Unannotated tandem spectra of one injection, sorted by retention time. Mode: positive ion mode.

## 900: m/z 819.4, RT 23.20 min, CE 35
Peak	m/z (Th)	I(rel)
1	262.2	13
2	391.1	19
3	560.4	8
4	577.4	100
5	704.3	10
6	705.0	33
7	705.8	9
8	725.8	9
9	771.6	9
10	774.8	10
11	775.6	9
12	783.2	18
13	784.6	25
14	788.7	10
15	789.5	19
16	800.9	66
17	801.6	56
18	802.5	37

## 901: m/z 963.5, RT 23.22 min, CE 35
Peak	m/z (Th)	I(rel)
1	446.3	11
2	483.0	10
3	545.3	9
4	613.3	8
5	848.5	12
6	903.3	7
7	910.2	7
8	915.6	11
9	921.5	8
10	926.5	7
11	927.5	26
12	928.8	8
13	929.5	8
14	933.5	54
15	944.0	10
16	944.9	19
17	945.6	100
18	946.6	48

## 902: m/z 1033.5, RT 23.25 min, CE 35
Peak	m/z (Th)	I(rel)
1	391.0	20
2	577.2	63
3	754.4	9
4	918.6	12
5	943.0	12
6	969.5	9
7	971.7	9
8	980.3	10
9	989.6	93
10	990.6	11
11	996.6	14
12	999.9	9
13	1002.7	21
14	1003.6	18
15	1013.6	12
16	1014.6	31
17	1015.6	100
18	1016.6	34

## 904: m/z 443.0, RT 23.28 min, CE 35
Peak	m/z (Th)	I(rel)
1	200.1	23
2	265.0	13
3	265.9	64
4	329.1	12
5	336.2	12
6	348.9	18
7	399.3	8
8	401.9	8
9	406.2	6
10	407.1	10
11	413.4	7
12	415.1	10
13	422.9	9
14	424.1	38
15	424.9	100
16	426.0	53
17	434.6	6
18	442.9	10

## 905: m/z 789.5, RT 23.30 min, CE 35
Peak	m/z (Th)	I(rel)
1	361.3	25
2	413.2	12
3	494.0	12
4	497.3	13
5	514.4	12
6	542.3	15
7	577.5	26
8	625.3	18
9	643.4	17
10	675.0	33
11	675.9	12
12	745.6	14
13	753.0	16
14	769.1	18
15	770.1	14
16	771.0	100
17	771.8	72
18	779.8	13

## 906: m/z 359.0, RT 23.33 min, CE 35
Peak	m/z (Th)	I(rel)
1	252.9	4
2	265.0	5
3	269.0	5
4	269.9	6
5	271.0	4
6	274.2	7
7	314.2	4
8	315.1	4
9	322.9	7
10	324.1	5
11	326.8	5
12	328.9	5
13	331.1	4
14	338.9	4
15	340.4	33
16	341.1	100
17	342.1	12
18	358.8	11

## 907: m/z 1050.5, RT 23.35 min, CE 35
Peak	m/z (Th)	I(rel)
1	489.3	6
2	570.2	6
3	732.3	7
4	753.7	5
5	859.6	5
6	935.7	6
7	936.6	6
8	969.4	5
9	988.3	5
10	1002.6	27
11	1005.3	6
12	1007.8	11
13	1014.5	30
14	1015.6	14
15	1020.4	27
16	1030.5	5
17	1032.3	100
18	1033.4	41

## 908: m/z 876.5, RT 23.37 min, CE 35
Peak	m/z (Th)	I(rel)
1	463.5	6
2	761.6	17
3	762.3	6
4	780.0	7
5	811.7	10
6	816.9	7
7	818.5	6
8	828.1	17
9	836.5	7
10	840.5	14
11	841.5	9
12	846.5	17
13	848.7	7
14	855.9	6
15	856.8	6
16	857.9	55
17	858.7	100
18	859.7	39

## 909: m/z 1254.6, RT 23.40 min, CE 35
Peak	m/z (Th)	I(rel)
1	661.6	4
2	675.4	6
3	732.1	8
4	756.5	7
5	792.6	4
6	1026.5	4
7	1109.9	9
8	1124.1	5
9	1188.7	8
10	1190.0	3
11	1206.8	11
12	1212.6	4
13	1218.8	22
14	1219.8	13
15	1224.7	18
16	1233.1	4
17	1236.5	100
18	1237.4	15

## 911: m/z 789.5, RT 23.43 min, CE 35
Peak	m/z (Th)	I(rel)
1	476.2	11
2	494.0	11
3	542.2	9
4	577.4	22
5	597.3	8
6	625.3	18
7	643.3	16
8	653.7	10
9	674.8	36
10	675.8	12
11	742.7	12
12	745.6	11
13	753.1	23
14	755.7	9
15	770.1	25
16	770.8	37
17	771.5	100
18	772.4	9

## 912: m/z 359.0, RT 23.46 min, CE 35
Peak	m/z (Th)	I(rel)
1	215.1	3
2	244.0	3
3	270.0	4
4	271.0	4
5	274.2	7
6	288.0	3
7	315.2	4
8	323.1	10
9	324.2	4
10	327.0	5
11	329.1	5
12	330.2	6
13	331.1	4
14	339.2	3
15	340.3	16
16	340.9	100
17	342.1	20
18	358.8	10

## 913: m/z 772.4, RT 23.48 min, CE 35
Peak	m/z (Th)	I(rel)
1	386.9	9
2	416.1	24
3	458.3	10
4	484.3	16
5	501.2	15
6	529.4	25
7	658.0	26
8	658.8	12
9	723.2	8
10	725.9	11
11	733.9	9
12	735.7	16
13	743.6	7
14	744.8	8
15	752.2	20
16	753.1	16
17	754.0	100
18	754.9	21

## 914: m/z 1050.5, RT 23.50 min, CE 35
Peak	m/z (Th)	I(rel)
1	720.1	5
2	876.3	6
3	935.7	6
4	956.6	5
5	985.7	9
6	990.5	6
7	1002.6	19
8	1004.5	12
9	1006.3	8
10	1007.8	9
11	1014.5	21
12	1015.7	16
13	1020.6	22
14	1029.2	6
15	1031.3	17
16	1032.4	100
17	1033.5	16
18	1036.1	6

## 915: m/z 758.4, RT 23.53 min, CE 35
Peak	m/z (Th)	I(rel)
1	643.9	47
2	644.8	19
3	661.4	13
4	663.6	21
5	694.5	22
6	696.1	16
7	697.9	14
8	698.8	13
9	711.7	13
10	714.6	34
11	722.0	39
12	727.3	12
13	728.6	11
14	738.4	15
15	739.8	100
16	740.6	100
17	741.6	63
18	749.1	11

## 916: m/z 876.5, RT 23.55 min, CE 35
Peak	m/z (Th)	I(rel)
1	740.0	14
2	761.9	27
3	762.7	10
4	788.5	8
5	796.8	10
6	823.5	11
7	826.9	8
8	828.0	9
9	828.8	13
10	830.2	10
11	839.9	23
12	840.9	15
13	841.6	21
14	843.6	10
15	846.6	14
16	857.8	77
17	858.6	100
18	859.5	46

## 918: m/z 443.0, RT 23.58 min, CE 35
Peak	m/z (Th)	I(rel)
1	200.1	19
2	264.9	15
3	265.9	40
4	323.0	10
5	329.0	9
6	349.0	14
7	371.0	6
8	398.4	10
9	399.1	16
10	401.3	7
11	406.9	11
12	411.2	7
13	413.3	7
14	423.1	11
15	424.3	35
16	424.9	100
17	426.0	53
18	442.6	17

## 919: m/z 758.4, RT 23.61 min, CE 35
Peak	m/z (Th)	I(rel)
1	602.5	9
2	643.8	29
3	644.7	9
4	680.3	9
5	694.8	12
6	696.5	10
7	698.5	11
8	706.4	9
9	713.0	9
10	714.3	16
11	721.7	26
12	722.5	15
13	723.5	13
14	727.8	9
15	739.7	56
16	740.5	100
17	741.5	40
18	748.8	13

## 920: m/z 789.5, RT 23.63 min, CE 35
Peak	m/z (Th)	I(rel)
1	361.5	9
2	497.4	9
3	542.0	13
4	577.4	14
5	625.2	17
6	653.0	10
7	674.7	40
8	675.8	17
9	692.5	9
10	695.0	11
11	715.5	14
12	742.6	10
13	744.7	11
14	745.5	10
15	753.0	23
16	757.5	10
17	770.9	100
18	771.7	61

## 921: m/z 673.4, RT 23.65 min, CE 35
Peak	m/z (Th)	I(rel)
1	329.1	12
2	428.2	11
3	459.4	71
4	527.3	13
5	558.8	34
6	579.8	10
7	627.2	15
8	636.8	17
9	637.6	10
10	642.7	11
11	643.5	12
12	649.5	14
13	652.8	10
14	654.3	30
15	655.0	100
16	656.1	41
17	663.1	15
18	664.0	16

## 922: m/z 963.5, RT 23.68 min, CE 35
Peak	m/z (Th)	I(rel)
1	384.2	14
2	616.4	12
3	732.5	12
4	830.9	12
5	848.4	20
6	849.2	16
7	850.1	13
8	886.1	15
9	903.5	23
10	915.4	25
11	927.2	36
12	928.5	26
13	930.8	19
14	933.6	38
15	943.1	30
16	944.8	81
17	945.5	100
18	946.5	40

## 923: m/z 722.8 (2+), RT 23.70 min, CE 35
Peak	m/z (Th)	I(rel)
1	575.3	16
2	584.5	100
3	586.5	19
4	608.0	25
5	608.8	43
6	628.1	13
7	628.9	17
8	662.6	19
9	678.1	14
10	686.7	38
11	692.9	19
12	702.7	17
13	704.1	59
14	704.8	83
15	705.4	40
16	707.6	19
17	713.2	22
18	1168.4	17

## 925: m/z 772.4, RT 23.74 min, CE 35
Peak	m/z (Th)	I(rel)
1	303.1	16
2	371.2	19
3	416.0	27
4	484.3	29
5	501.4	20
6	529.4	31
7	636.0	17
8	657.7	58
9	712.8	19
10	725.8	29
11	729.0	23
12	733.1	15
13	736.0	45
14	742.5	17
15	752.5	18
16	753.8	100
17	754.5	79
18	763.1	23

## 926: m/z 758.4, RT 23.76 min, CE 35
Peak	m/z (Th)	I(rel)
1	480.2	9
2	643.8	27
3	644.8	15
4	664.4	10
5	694.5	11
6	696.5	9
7	698.6	11
8	704.0	12
9	711.7	9
10	713.8	8
11	714.7	14
12	719.9	8
13	721.7	16
14	722.5	17
15	728.4	10
16	739.9	100
17	740.7	48
18	741.5	47

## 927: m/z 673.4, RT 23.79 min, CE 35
Peak	m/z (Th)	I(rel)
1	428.0	9
2	459.3	52
3	527.6	7
4	536.9	6
5	558.8	33
6	578.7	16
7	579.9	10
8	613.6	7
9	623.8	6
10	628.7	10
11	636.9	19
12	650.0	7
13	652.9	9
14	654.2	13
15	655.1	100
16	656.1	37
17	658.3	11
18	663.9	15

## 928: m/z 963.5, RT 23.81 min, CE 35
Peak	m/z (Th)	I(rel)
1	562.5	6
2	630.9	7
3	697.5	7
4	848.7	10
5	849.3	9
6	903.5	7
7	915.5	15
8	919.1	7
9	921.5	6
10	924.8	11
11	926.8	6
12	927.7	10
13	933.5	26
14	943.0	6
15	944.1	7
16	945.4	100
17	946.3	13
18	946.9	7

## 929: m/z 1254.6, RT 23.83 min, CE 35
Peak	m/z (Th)	I(rel)
1	732.3	11
2	774.5	11
3	819.7	9
4	872.8	7
5	957.4	10
6	1050.9	8
7	1140.5	7
8	1163.6	7
9	1190.6	10
10	1201.6	12
11	1202.6	8
12	1206.7	18
13	1218.6	11
14	1219.6	30
15	1224.6	27
16	1235.5	14
17	1236.7	100
18	1237.7	11

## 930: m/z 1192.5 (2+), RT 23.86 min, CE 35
Peak	m/z (Th)	I(rel)
1	718.4	22
2	876.2	28
3	925.1	15
4	1002.7	16
5	1025.8	29
6	1083.5	15
7	1092.5	18
8	1098.3	12
9	1135.5	17
10	1139.4	32
11	1156.2	12
12	1173.3	35
13	1174.2	100
14	1283.8	33
15	1533.7	23
16	1604.2	20
17	1734.7	27
18	1879.1	20

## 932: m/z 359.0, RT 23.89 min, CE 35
Peak	m/z (Th)	I(rel)
1	253.1	6
2	264.9	3
3	270.0	5
4	274.2	4
5	311.1	4
6	314.2	3
7	315.0	5
8	317.6	4
9	323.1	7
10	327.0	4
11	329.2	3
12	330.1	4
13	331.0	3
14	339.2	6
15	340.3	13
16	341.0	100
17	342.1	11
18	359.0	6

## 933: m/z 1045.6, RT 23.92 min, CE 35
Peak	m/z (Th)	I(rel)
1	740.1	7
2	741.5	7
3	758.4	9
4	784.6	6
5	830.5	7
6	845.7	8
7	912.8	6
8	930.7	9
9	992.1	6
10	997.5	9
11	1001.6	37
12	1009.5	10
13	1010.2	7
14	1015.6	33
15	1016.9	8
16	1027.0	23
17	1027.6	100
18	1028.6	32

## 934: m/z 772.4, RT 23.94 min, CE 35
Peak	m/z (Th)	I(rel)
1	416.1	22
2	484.2	13
3	501.2	24
4	529.1	47
5	657.8	36
6	677.9	17
7	711.8	12
8	725.8	21
9	732.9	13
10	734.0	14
11	735.8	26
12	736.8	16
13	750.1	14
14	752.0	18
15	753.2	34
16	754.0	100
17	754.9	58
18	762.9	19

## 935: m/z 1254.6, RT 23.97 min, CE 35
Peak	m/z (Th)	I(rel)
1	541.0	7
2	798.6	7
3	1104.4	9
4	1180.8	8
5	1206.0	13
6	1206.8	9
7	1210.5	9
8	1211.1	14
9	1212.8	8
10	1214.5	9
11	1218.3	24
12	1219.1	23
13	1224.5	16
14	1233.7	18
15	1234.4	10
16	1235.7	19
17	1236.8	100
18	1237.8	26

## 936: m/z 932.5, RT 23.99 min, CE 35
Peak	m/z (Th)	I(rel)
1	724.3	10
2	741.4	11
3	758.5	10
4	795.9	10
5	817.7	22
6	818.5	14
7	837.7	11
8	838.7	8
9	866.2	9
10	868.9	9
11	878.2	9
12	888.7	14
13	896.2	14
14	902.5	25
15	911.3	9
16	913.6	27
17	914.4	100
18	915.6	42

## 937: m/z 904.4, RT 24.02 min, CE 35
Peak	m/z (Th)	I(rel)
1	541.4	11
2	659.6	10
3	670.3	19
4	687.4	13
5	730.4	15
6	758.3	41
7	775.6	21
8	776.4	11
9	789.8	29
10	790.7	11
11	813.5	11
12	816.8	10
13	858.6	13
14	867.0	10
15	867.8	10
16	868.5	13
17	885.7	71
18	886.4	100

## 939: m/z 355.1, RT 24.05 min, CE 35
Peak	m/z (Th)	I(rel)
1	261.1	2
2	267.0	100
3	270.0	1
4	284.2	3
5	284.9	11
6	308.9	1
7	310.2	2
8	311.0	2
9	311.9	1
10	313.4	1
11	318.9	2
12	325.1	3
13	327.0	2
14	336.2	4
15	336.9	30
16	338.0	3
17	339.1	3
18	354.9	3

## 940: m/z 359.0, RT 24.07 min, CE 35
Peak	m/z (Th)	I(rel)
1	158.2	2
2	198.2	2
3	253.2	7
4	265.1	2
5	269.0	3
6	270.0	6
7	271.1	3
8	274.1	4
9	314.9	4
10	323.1	6
11	324.4	3
12	326.9	3
13	329.1	4
14	338.8	4
15	340.2	21
16	341.0	100
17	342.1	16
18	358.8	7

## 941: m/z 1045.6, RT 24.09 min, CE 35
Peak	m/z (Th)	I(rel)
1	521.4	10
2	653.3	9
3	680.8	9
4	758.6	27
5	845.5	13
6	871.8	10
7	930.6	11
8	985.5	9
9	998.1	13
10	1001.7	48
11	1009.0	10
12	1009.8	23
13	1015.1	10
14	1015.7	37
15	1026.0	10
16	1026.9	47
17	1027.6	100
18	1028.5	40

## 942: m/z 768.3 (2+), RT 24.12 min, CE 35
Peak	m/z (Th)	I(rel)
1	375.1	25
2	446.0	23
3	452.8	12
4	517.0	13
5	632.0	13
6	653.7	35
7	708.7	12
8	721.9	12
9	724.2	12
10	731.9	23
11	736.6	15
12	737.4	23
13	747.6	17
14	749.4	52
15	750.2	91
16	904.5	100
17	905.5	32
18	1019.3	19

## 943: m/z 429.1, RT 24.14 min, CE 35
Peak	m/z (Th)	I(rel)
1	299.8	4
2	314.9	8
3	335.0	8
4	341.0	100
5	358.2	14
6	358.8	6
7	374.8	5
8	384.8	9
9	386.0	3
10	387.9	3
11	392.3	3
12	393.1	15
13	401.3	4
14	409.3	5
15	410.3	33
16	411.0	79
17	412.1	12
18	419.2	4

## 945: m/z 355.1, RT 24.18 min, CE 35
Peak	m/z (Th)	I(rel)
1	226.0	2
2	238.3	2
3	240.4	1
4	260.8	2
5	267.0	100
6	269.9	3
7	284.9	14
8	309.1	2
9	310.9	5
10	313.9	2
11	325.6	2
12	326.7	2
13	334.9	2
14	336.5	11
15	337.1	25
16	338.1	6
17	339.1	4
18	354.8	5

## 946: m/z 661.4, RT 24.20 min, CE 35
Peak	m/z (Th)	I(rel)
1	546.9	27
2	567.0	11
3	567.8	11
4	601.1	9
5	613.4	10
6	614.8	11
7	616.6	9
8	617.4	13
9	625.0	27
10	626.2	17
11	631.4	14
12	640.8	10
13	642.6	100
14	643.5	70
15	644.3	41
16	645.6	8
17	651.1	15
18	651.9	18

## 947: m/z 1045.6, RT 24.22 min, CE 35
Peak	m/z (Th)	I(rel)
1	698.4	6
2	758.2	7
3	830.3	8
4	930.8	13
5	983.5	10
6	988.0	9
7	997.6	9
8	1000.5	8
9	1001.6	53
10	1008.5	8
11	1009.4	20
12	1010.7	15
13	1015.2	22
14	1015.9	13
15	1018.2	6
16	1026.9	43
17	1027.7	100
18	1028.7	28

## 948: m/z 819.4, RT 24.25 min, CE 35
Peak	m/z (Th)	I(rel)
1	262.4	16
2	391.3	20
3	577.5	99
4	704.8	58
5	705.9	19
6	727.4	17
7	759.3	23
8	771.4	19
9	772.4	21
10	773.4	17
11	774.4	18
12	782.7	24
13	783.7	38
14	784.6	51
15	800.1	27
16	801.0	100
17	801.6	86
18	802.4	54

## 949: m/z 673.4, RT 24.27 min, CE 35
Peak	m/z (Th)	I(rel)
1	428.5	14
2	459.4	57
3	558.9	39
4	578.8	15
5	579.9	19
6	613.3	19
7	626.5	16
8	628.5	12
9	636.7	23
10	642.8	18
11	649.8	14
12	652.9	17
13	654.1	16
14	654.8	96
15	655.4	100
16	656.4	21
17	663.8	20
18	664.6	17

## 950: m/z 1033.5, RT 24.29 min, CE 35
Peak	m/z (Th)	I(rel)
1	577.2	43
2	706.4	11
3	896.9	19
4	918.6	21
5	942.6	10
6	961.2	12
7	964.0	10
8	973.6	11
9	985.6	12
10	988.9	25
11	989.6	60
12	997.1	12
13	997.9	15
14	1003.0	22
15	1003.7	15
16	1014.5	28
17	1015.5	100
18	1016.6	31

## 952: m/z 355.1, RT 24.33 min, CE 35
Peak	m/z (Th)	I(rel)
1	260.9	2
2	267.0	100
3	268.9	2
4	270.1	3
5	284.8	14
6	292.2	1
7	295.1	1
8	310.0	1
9	311.0	4
10	312.0	1
11	314.0	2
12	318.9	2
13	325.1	2
14	326.5	2
15	327.2	2
16	336.9	32
17	338.0	6
18	339.2	6

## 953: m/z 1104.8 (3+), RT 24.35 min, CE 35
Peak	m/z (Th)	I(rel)
1	923.0	31
2	923.7	35
3	996.8	28
4	1002.8	42
5	1057.1	58
6	1080.5	25
7	1086.9	100
8	1087.6	24
9	1093.0	35
10	1177.5	36
11	1205.4	58
12	1206.3	61
13	1287.3	59
14	1331.1	63
15	1375.5	26
16	1402.7	26
17	1431.7	51
18	1475.3	52

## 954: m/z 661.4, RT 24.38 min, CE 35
Peak	m/z (Th)	I(rel)
1	472.3	9
2	525.0	10
3	546.8	34
4	548.0	9
5	615.0	15
6	617.2	22
7	624.7	11
8	625.4	15
9	626.4	11
10	631.0	12
11	631.7	11
12	640.9	10
13	642.1	26
14	642.8	74
15	643.5	100
16	644.6	36
17	651.1	18
18	652.1	17

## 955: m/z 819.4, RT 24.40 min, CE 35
Peak	m/z (Th)	I(rel)
1	262.1	20
2	391.3	18
3	577.3	80
4	588.4	10
5	704.8	33
6	705.7	11
7	725.5	9
8	771.1	9
9	773.6	11
10	774.4	15
11	783.2	34
12	784.5	28
13	787.2	10
14	789.6	10
15	799.0	16
16	800.8	100
17	801.5	80
18	802.4	40

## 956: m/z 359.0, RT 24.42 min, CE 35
Peak	m/z (Th)	I(rel)
1	253.2	4
2	265.0	4
3	269.0	3
4	270.1	6
5	274.1	6
6	314.2	4
7	315.1	8
8	317.7	4
9	323.0	8
10	324.2	5
11	329.3	4
12	330.1	4
13	331.0	5
14	339.0	4
15	340.3	30
16	341.0	100
17	342.0	19
18	358.7	8

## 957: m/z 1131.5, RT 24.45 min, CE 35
Peak	m/z (Th)	I(rel)
1	816.9	9
2	927.8	8
3	974.3	10
4	1010.1	13
5	1083.7	8
6	1085.6	10
7	1087.6	28
8	1088.5	9
9	1095.4	12
10	1098.3	13
11	1099.2	11
12	1101.4	20
13	1109.0	18
14	1109.8	16
15	1110.7	17
16	1112.6	40
17	1113.6	100
18	1114.6	42

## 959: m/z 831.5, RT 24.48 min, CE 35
Peak	m/z (Th)	I(rel)
1	339.2	8
2	344.4	7
3	362.2	31
4	368.3	8
5	475.4	14
6	532.3	55
7	566.2	13
8	631.5	36
9	649.3	14
10	667.4	22
11	685.4	15
12	703.4	14
13	716.7	17
14	771.6	10
15	795.6	16
16	801.5	14
17	812.8	38
18	813.6	100

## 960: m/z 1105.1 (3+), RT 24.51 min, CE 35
Peak	m/z (Th)	I(rel)
1	885.5	35
2	894.6	54
3	923.0	43
4	1002.7	35
5	1057.4	51
6	1086.4	86
7	1087.5	82
8	1133.7	36
9	1177.2	33
10	1205.4	34
11	1206.0	100
12	1221.7	27
13	1287.0	30
14	1330.8	61
15	1403.0	35
16	1422.2	27
17	1431.5	31
18	1503.5	29

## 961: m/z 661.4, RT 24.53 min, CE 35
Peak	m/z (Th)	I(rel)
1	446.3	11
2	547.0	17
3	601.4	13
4	613.4	13
5	614.9	11
6	616.9	10
7	617.6	10
8	625.2	22
9	626.5	11
10	630.3	10
11	631.4	10
12	641.2	11
13	642.1	16
14	642.8	73
15	643.6	100
16	644.6	29
17	650.9	11
18	652.0	22

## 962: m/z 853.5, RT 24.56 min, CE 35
Peak	m/z (Th)	I(rel)
1	624.4	9
2	663.6	5
3	681.5	4
4	707.4	6
5	725.4	100
6	738.2	4
7	738.9	9
8	790.0	5
9	805.3	4
10	806.7	4
11	809.5	9
12	816.7	4
13	823.2	5
14	832.4	4
15	834.1	4
16	834.8	24
17	835.6	15
18	836.5	3

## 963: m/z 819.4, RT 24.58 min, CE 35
Peak	m/z (Th)	I(rel)
1	262.1	21
2	577.4	89
3	588.4	21
4	704.8	37
5	726.1	15
6	759.6	13
7	774.5	27
8	775.6	13
9	782.7	30
10	783.9	23
11	784.6	33
12	789.2	19
13	791.8	21
14	800.1	40
15	800.8	63
16	801.6	100
17	802.5	62
18	804.0	14

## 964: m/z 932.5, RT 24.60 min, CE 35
Peak	m/z (Th)	I(rel)
1	567.5	11
2	636.5	9
3	680.3	9
4	817.6	27
5	818.6	20
6	861.0	10
7	873.0	9
8	885.8	13
9	886.9	11
10	888.0	14
11	888.9	9
12	896.6	20
13	901.9	9
14	902.7	21
15	911.4	9
16	913.6	27
17	914.4	100
18	915.5	23

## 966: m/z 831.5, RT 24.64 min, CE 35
Peak	m/z (Th)	I(rel)
1	305.1	8
2	362.3	16
3	475.4	8
4	497.3	7
5	532.4	44
6	566.5	7
7	613.4	11
8	631.4	35
9	649.5	6
10	667.4	10
11	716.7	25
12	717.7	7
13	784.9	8
14	795.4	9
15	801.2	11
16	811.8	10
17	812.7	18
18	813.5	100

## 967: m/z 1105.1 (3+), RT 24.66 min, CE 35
Peak	m/z (Th)	I(rel)
1	850.9	16
2	923.0	16
3	923.7	20
4	1004.8	28
5	1045.0	11
6	1051.1	14
7	1057.2	37
8	1068.7	18
9	1086.7	100
10	1087.8	25
11	1177.5	18
12	1205.9	50
13	1287.1	21
14	1330.8	12
15	1374.4	15
16	1431.2	12
17	1431.8	24
18	1475.2	16

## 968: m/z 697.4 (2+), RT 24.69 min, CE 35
Peak	m/z (Th)	I(rel)
1	489.4	13
2	582.9	33
3	590.1	19
4	603.8	13
5	647.0	13
6	653.0	14
7	658.1	13
8	661.3	14
9	667.1	20
10	677.1	14
11	678.8	100
12	679.6	26
13	680.2	40
14	687.1	17
15	688.1	25
16	689.0	17
17	978.5	14
18	1178.7	14

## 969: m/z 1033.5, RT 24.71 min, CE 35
Peak	m/z (Th)	I(rel)
1	426.9	11
2	560.2	12
3	577.3	45
4	617.8	12
5	917.4	8
6	918.7	26
7	962.5	9
8	970.2	9
9	989.5	100
10	990.4	10
11	991.7	11
12	993.1	8
13	997.0	16
14	998.7	10
15	1003.6	16
16	1014.7	43
17	1015.6	90
18	1016.6	23

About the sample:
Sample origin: Homo sapiens
Acquired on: Thermo LTQ XL
Preparation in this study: Sweat pooled, frozen, lyophilized; SDS-PAGE in 2 gels (175 ug peptides or 2 ug protein), slices excised, in-gel digested, reversed-phase nanoLC-MS/MS (Easy-Spray PepMap) on LTQ XL.
Material: sweat
Treatment: exercise on treadmill
Method: gel loaded with 175ug_Peptide
Fraction: gel slice 11
Data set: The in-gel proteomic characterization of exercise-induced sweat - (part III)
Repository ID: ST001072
